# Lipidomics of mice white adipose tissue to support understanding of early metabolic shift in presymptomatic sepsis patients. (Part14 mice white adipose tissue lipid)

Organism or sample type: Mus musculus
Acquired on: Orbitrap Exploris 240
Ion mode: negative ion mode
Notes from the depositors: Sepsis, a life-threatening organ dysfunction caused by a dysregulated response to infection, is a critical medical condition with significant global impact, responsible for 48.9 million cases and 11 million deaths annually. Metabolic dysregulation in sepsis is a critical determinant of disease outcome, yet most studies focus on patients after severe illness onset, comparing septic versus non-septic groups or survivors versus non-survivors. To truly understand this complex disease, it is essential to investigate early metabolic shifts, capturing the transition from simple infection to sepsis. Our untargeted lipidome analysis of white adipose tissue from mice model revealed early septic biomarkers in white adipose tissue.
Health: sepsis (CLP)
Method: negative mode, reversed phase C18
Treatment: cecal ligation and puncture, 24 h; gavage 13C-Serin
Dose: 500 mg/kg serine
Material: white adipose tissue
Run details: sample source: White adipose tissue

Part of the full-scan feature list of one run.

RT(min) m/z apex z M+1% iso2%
2.41 310.931 3.3e5 - - -
2.41 377.272 3.0e5 - - -
2.41 400.129 2.8e5 - - -
2.41 661.397 2.7e5 - - -
2.41 727.476 2.7e5 - - -
2.41 961.712 2.6e5 - - -
2.41 668.105 2.2e5 - - -
2.41 299.919 1.9e5 - - -
2.41 468.146 1.2e5 - - -
2.42 538.148 8.0e5 - - -
2.42 293.179 7.8e5 - - -
2.42 718.447 7.3e5 - - -
2.42 959.658 7.1e5 1 58 -
2.42 221.025 6.8e5 - - -
2.42 353.200 5.5e5 - - -
2.42 455.259 4.9e5 - - -
2.42 442.166 4.5e5 - - -
2.42 221.889 4.1e5 - - -
2.42 773.383 4.1e5 - - -
2.42 337.205 4.1e5 - - -
2.42 1143.912 4.0e5 1 98 -
2.42 397.226 4.0e5 - - -
2.42 600.119 4.0e5 - - -
2.42 606.136 3.7e5 - - -
2.42 841.371 3.3e5 - - -
2.42 559.473 2.9e5 - - -
2.42 1195.946 2.8e5 - - -
2.42 902.340 2.7e5 1 48 -
2.42 737.093 2.2e5 - - -
2.42 319.231 2.1e5 - - -
2.42 708.417 2.0e5 - - -
2.42 691.097 1.6e5 - - -
2.42 909.357 1.5e5 - - -
2.43 474.183 8.2e5 - - -
2.43 539.148 5.9e5 - - -
2.43 476.181 3.0e5 - - -
2.43 241.946 2.9e5 - - -
2.43 465.158 2.6e5 - - -
2.43 448.107 2.6e5 - - -
2.43 429.159 2.0e5 - - -
2.43 310.870 1.7e5 - - -
2.43 446.845 1.6e5 - - -
2.43 446.065 1.5e5 - - -
2.43 457.220 1.4e5 - - -
2.44 466.150 7.4e5 1 19 -
2.44 215.868 6.6e5 - - -
2.44 225.897 6.4e5 - - -
2.44 373.045 6.1e5 1 28 16
2.44 408.161 4.8e5 - - -
2.44 219.892 4.5e5 - - -
2.44 227.894 2.7e5 - - -
2.44 687.338 2.3e5 1 55 -
2.44 521.082 1.9e5 - - -
2.44 669.106 1.9e5 - - -
2.44 930.602 1.7e5 - - -
2.44 789.369 1.7e5 - - -
2.44 447.083 1.6e5 - - -
2.44 223.886 1.4e5 - - -
2.44 432.137 1.1e5 - - -
2.45 445.086 5.2e5 - - -
2.45 446.085 3.1e5 - - -
2.45 415.094 2.6e5 - - -
2.45 431.033 1.1e5 - - -
2.45 504.081 1.0e5 - - -
2.46 239.903 1.7e5 - - -
2.46 480.150 1.1e5 - - -
2.47 409.163 1.6e5 - - -
2.48 599.060 1.7e5 1 55 38
2.48 294.885 1.1e5 - - -
2.48 575.109 1.0e5 - - -
2.53 402.059 2.8e5 1 18 94
2.53 547.092 1.4e5 1 28 32
2.55 419.180 1.5e5 1 25 -
2.60 230.766 1.2e5 - - -
2.62 607.059 3.1e5 1 44 30
2.62 625.984 2.3e5 1 44 60
2.62 492.087 1.5e5 1 33 27
2.62 615.955 1.3e5 1 57 109
2.62 636.012 9.9e4 1 40 24
2.63 490.090 1.8e5 - - -
2.63 500.119 1.0e5 1 27 47
2.64 329.249 2.0e5 1 27 -
2.65 428.074 3.4e5 1 19 94
2.65 468.150 3.0e5 1 21 61
2.65 504.130 1.5e5 1 28 88
2.66 438.103 1.3e5 1 24 83
2.66 432.068 1.1e5 1 27 -
2.67 355.264 2.4e5 1 25 -
2.67 491.091 1.1e5 - - -
2.68 476.119 6.1e5 1 25 55
2.68 305.249 3.4e5 1 22 -
2.68 470.084 3.0e5 1 27 13
2.68 486.147 2.2e5 1 26 27
2.68 496.177 2.1e5 1 22 -
2.68 467.223 1.8e5 1 31 -
2.68 434.176 1.7e5 1 27 -
2.68 517.206 1.5e5 1 35 -
2.68 490.171 1.5e5 1 31 74
2.68 526.101 1.5e5 1 33 72
2.68 744.423 1.3e5 1 41 -
